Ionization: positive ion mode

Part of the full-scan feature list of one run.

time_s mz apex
221 885.084 8.2e3
221 737.736 9.9e3
222 239.966 6.8e3
222 273.955 4.0e3
223 279.096 7.3e3
223 272.933 7.3e3
223 814.836 4.6e3
223 815.046 4.0e3
224 236.999 5.4e3
224 160.987 8.9e3
224 761.589 3.9e3
225 337.226 5.4e3
225 257.975 3.8e3
225 326.085 4.3e3
226 853.452 4.5e3
226 921.479 4.2e3
226 922.088 3.7e3
227 914.095 2.8e4
227 914.297 2.8e4
227 761.743 2.6e4
227 913.889 2.5e4
227 762.251 2.0e4
227 914.494 1.8e4
227 914.692 1.0e4
227 913.693 8.7e3
227 768.239 8.6e3
227 921.885 5.5e3
227 921.684 5.1e3
227 768.579 5.1e3
227 177.950 4.5e3
227 918.483 3.5e3
227 761.578 1.2e4
227 768.068 5.9e3
228 385.147 2.2e4
228 177.954 4.4e3
229 758.568 7.3e3
229 204.173 5.0e3
229 257.979 3.5e3
230 844.052 9.6e3
230 676.798 5.7e3
230 844.250 9.3e3
230 844.450 7.2e3
230 843.851 3.5e3
230 272.933 7.0e3
230 784.589 4.1e3
231 279.096 7.2e3
231 361.200 5.7e3
231 754.518 3.5e3
232 950.486 7.1e3
232 272.936 6.7e3
232 734.470 4.4e3
233 761.594 6.1e3
234 759.579 3.9e3
235 808.573 3.5e3
235 399.769 5.5e3
236 760.583 1.6e4
236 784.578 4.2e3
236 703.576 4.5e3
236 782.568 7.9e3
236 942.626 6.2e3
236 760.704 4.1e3
237 883.536 1.2e4
237 761.587 8.2e3
237 736.354 4.4e3
237 788.617 3.5e3
237 883.470 1.0e4
237 787.596 4.6e3
237 743.977 4.6e3
237 759.566 4.0e3
238 782.563 8.5e3
238 942.167 1.4e4
238 883.410 1.3e4
238 784.588 5.1e3
238 883.727 5.8e3
239 797.164 7.6e3
239 757.310 7.5e3
239 831.683 7.4e3
240 942.369 9.8e3
240 786.597 8.0e3
240 784.575 4.4e3
240 272.933 6.1e3
240 757.557 4.0e3
241 198.940 1.6e4
241 231.909 8.1e3
241 273.956 8.0e3
242 808.587 3.5e3
242 239.966 5.6e3
244 760.401 4.2e3
244 462.268 3.7e3
245 554.244 3.5e3
245 831.038 4.9e3
245 883.405 4.5e3
246 831.561 6.3e3
247 883.541 3.5e3
247 366.139 3.4e3
247 804.576 4.9e3
248 296.119 6.2e3
248 299.112 5.0e3
249 988.588 1.7e4
249 990.938 7.0e3
249 988.999 6.6e3
249 988.885 9.7e3
249 988.410 9.3e3
249 933.838 8.3e3
249 933.951 7.2e3
249 782.563 7.0e3
249 990.702 4.0e3
249 934.935 3.5e3
250 987.639 5.9e3
250 934.053 4.4e3
250 375.235 4.3e3
250 788.620 3.4e3
250 758.565 3.7e3
250 828.638 3.4e3
251 393.223 3.8e3
252 213.146 3.4e3
253 487.155 4.8e3
253 261.110 4.3e3
253 357.137 4.1e3
254 226.182 4.2e3
254 185.116 3.4e3
255 929.310 2.8e4
255 730.319 5.5e3
256 932.766 6.4e3
256 931.215 5.7e3
256 853.448 3.4e3
256 851.704 3.0e4
256 851.871 2.8e4
256 800.730 4.2e3
256 855.202 4.2e3
257 481.142 3.0e4
257 929.403 1.9e4
257 852.203 6.8e3
257 439.164 6.0e3
257 470.137 4.7e3
257 472.135 4.3e3
257 88.022 3.5e3
257 479.143 2.8e4
257 730.246 4.3e3
258 202.217 1.2e4
258 867.290 3.5e3
258 290.074 7.6e3
258 931.402 4.1e3
258 279.096 6.6e3
259 946.048 3.7e3
259 353.228 5.6e3
260 932.752 3.8e3
261 199.183 2.0e4
261 262.239 1.3e4
261 918.309 6.7e3
261 262.236 1.0e4
262 231.907 5.4e3
263 488.294 4.4e3
263 412.285 1.4e4
263 430.294 1.1e4
263 252.636 7.4e3
263 504.265 5.0e3
264 414.299 2.1e4
264 851.867 4.5e3
264 226.218 3.6e3
265 236.999 5.1e3
265 246.151 4.4e3
265 126.991 3.5e3
265 786.595 4.4e3
266 851.704 4.2e3
266 126.996 3.8e3
266 210.185 3.8e3
266 231.907 5.8e3
267 272.936 6.6e3
268 126.989 3.7e3
268 851.873 3.4e3
268 901.581 3.4e3
269 538.249 4.8e3
269 237.002 4.8e3
269 901.968 4.3e3
269 464.281 6.0e3
269 901.708 5.7e3
269 272.933 6.5e3
270 929.131 3.4e3
271 198.940 1.6e4
271 188.919 1.2e4
271 231.910 7.9e3
271 927.216 9.4e3
271 927.342 9.4e3
271 927.472 8.6e3
271 272.936 7.4e3
271 927.092 7.3e3
271 927.717 5.1e3
271 90.526 3.6e3
271 786.596 3.5e3
272 181.123 4.4e3
273 627.532 3.5e3
273 761.587 3.7e3
273 272.933 6.9e3
273 236.999 4.7e3
274 557.219 1.2e4
274 261.107 3.8e3
274 938.301 4.9e3
275 938.481 3.5e3
275 464.280 4.8e3
277 367.136 6.0e3
278 177.950 3.9e3
279 250.177 1.0e4
279 126.990 4.1e3
280 279.092 1.1e4
280 301.075 4.7e3
281 272.933 6.9e3
282 271.188 1.0e4
283 126.994 3.8e3
283 247.176 5.8e3
283 90.507 3.8e3
284 292.153 1.8e4
285 177.951 4.4e3
285 231.907 6.0e3
285 126.989 4.7e3
285 165.046 6.3e3
286 215.093 5.3e3
286 156.041 8.7e3
287 359.290 4.6e3
287 177.955 4.2e3
287 158.155 3.7e3
287 147.035 4.6e3
287 206.189 3.6e3
290 353.157 2.1e4
290 272.933 7.4e3
290 348.203 3.9e3
290 282.903 3.5e3
291 225.911 3.4e3
291 272.936 7.8e3
292 365.274 5.9e3
292 240.232 3.9e3
292 475.241 3.5e3
292 126.991 4.4e3
293 177.950 3.9e3
293 236.999 5.0e3
294 256.263 3.8e3
294 299.183 2.7e4
294 171.139 3.4e3
294 488.266 5.6e3
294 472.303 5.3e3
294 432.308 3.6e3
295 208.943 5.9e3
296 231.910 6.2e3
297 82.015 5.6e3
297 761.590 3.5e3
297 229.140 3.4e3
298 344.221 4.1e3
298 282.907 3.8e3
299 288.291 1.4e4
299 288.287 1.3e4
299 616.175 5.6e3
299 385.305 5.5e3
299 272.936 7.4e3
300 244.264 3.5e3
301 188.920 1.4e4
301 316.057 1.4e4
301 101.950 9.6e3
301 151.035 8.6e3
301 100.112 4.4e3
301 77.038 3.5e3
301 158.961 1.1e4
301 488.267 6.7e3
301 432.309 5.5e3
301 472.302 5.1e3
301 254.246 7.6e3
302 272.260 1.2e4
302 239.966 7.7e3
302 260.238 4.0e3
302 237.002 4.6e3
304 279.096 7.7e3
304 239.969 7.2e3
304 279.092 7.7e3
305 130.967 2.4e4
305 231.907 6.0e3
305 239.966 7.9e3
305 443.234 4.2e3
306 244.264 8.6e3
306 535.206 2.6e4
306 318.106 1.3e4
308 185.115 6.7e3
308 282.903 3.8e3
308 129.979 3.5e3
308 257.979 3.4e3
308 254.249 1.8e4
309 214.252 2.3e4
310 348.991 6.6e3
310 350.986 6.1e3
311 279.096 7.4e3
311 327.178 1.2e4
311 239.966 7.8e3
311 73.533 4.3e3
312 419.241 4.2e3
312 289.104 3.7e3
312 288.291 1.0e4
312 231.907 6.2e3
313 230.249 2.7e4
313 231.910 5.9e3
313 228.270 5.8e3
313 272.933 7.4e3
313 282.907 3.7e3
314 232.930 6.8e3
315 215.093 5.3e3
316 272.936 8.3e3
317 239.966 7.5e3
317 839.459 7.3e3
317 238.216 6.2e3
317 839.868 5.0e3
317 847.251 4.5e3
317 846.848 3.7e3
317 839.661 6.8e3
317 847.051 6.3e3
317 839.262 5.9e3
317 840.052 3.4e3
317 231.907 6.0e3
319 218.151 5.1e3
319 236.999 4.2e3
319 320.257 3.8e3
319 298.274 7.6e3
320 176.555 3.5e3
320 209.190 3.5e3
320 324.236 2.2e4
320 134.117 5.2e3
321 168.025 4.2e3
322 232.927 7.2e3
322 282.907 3.8e3
322 256.954 3.7e3
322 126.991 4.9e3
323 239.966 7.5e3
323 282.903 3.9e3
325 437.193 2.3e4
325 279.092 8.0e3
325 453.168 7.3e3
325 415.211 7.0e3
326 429.368 2.2e4
326 268.264 8.6e3
326 346.199 1.9e4
327 256.958 3.7e3
327 325.139 1.2e4
327 159.077 1.1e4
327 307.128 1.0e4
327 459.636 6.0e3
327 521.217 5.9e3
327 538.202 3.5e3
327 112.979 1.4e4
327 482.324 8.9e3
327 239.969 7.6e3
327 230.122 5.9e3
328 492.309 3.7e3
328 288.200 4.4e3
328 790.553 3.9e3
329 395.327 4.0e3
329 337.235 6.2e3
329 627.532 4.2e3
329 293.210 6.0e3
329 229.139 3.5e3
330 468.308 1.2e4
330 256.954 3.7e3
330 218.154 4.3e3
330 457.229 6.2e3
331 88.952 1.4e4
331 316.054 1.1e4
331 188.919 1.0e4
331 231.910 7.1e3
331 100.112 5.1e3
331 273.955 4.5e3
331 81.522 2.2e4
331 167.013 1.7e4
331 539.209 1.3e4
331 239.966 7.8e3
331 300.289 5.9e3
331 282.281 3.6e3
332 258.278 7.7e3
332 531.266 8.1e3
332 357.276 7.9e3
333 272.200 1.8e4
333 459.378 7.0e3
333 282.903 4.0e3
334 158.027 2.5e4
334 239.966 7.7e3
335 288.200 6.1e3
335 236.999 4.0e3
335 455.384 8.6e3
336 426.261 1.1e4
336 312.289 5.0e3
336 603.533 3.7e3
336 229.139 3.8e3
337 175.133 8.0e3
337 627.532 4.3e3
337 382.316 1.5e4
337 282.281 4.5e3
337 237.002 4.0e3
337 375.218 3.5e3
337 552.258 8.5e3
337 295.609 5.4e3
337 149.061 4.1e3
337 468.530 3.9e3
338 490.288 1.6e4
338 254.138 7.3e3
338 236.999 4.4e3
338 437.195 3.4e3
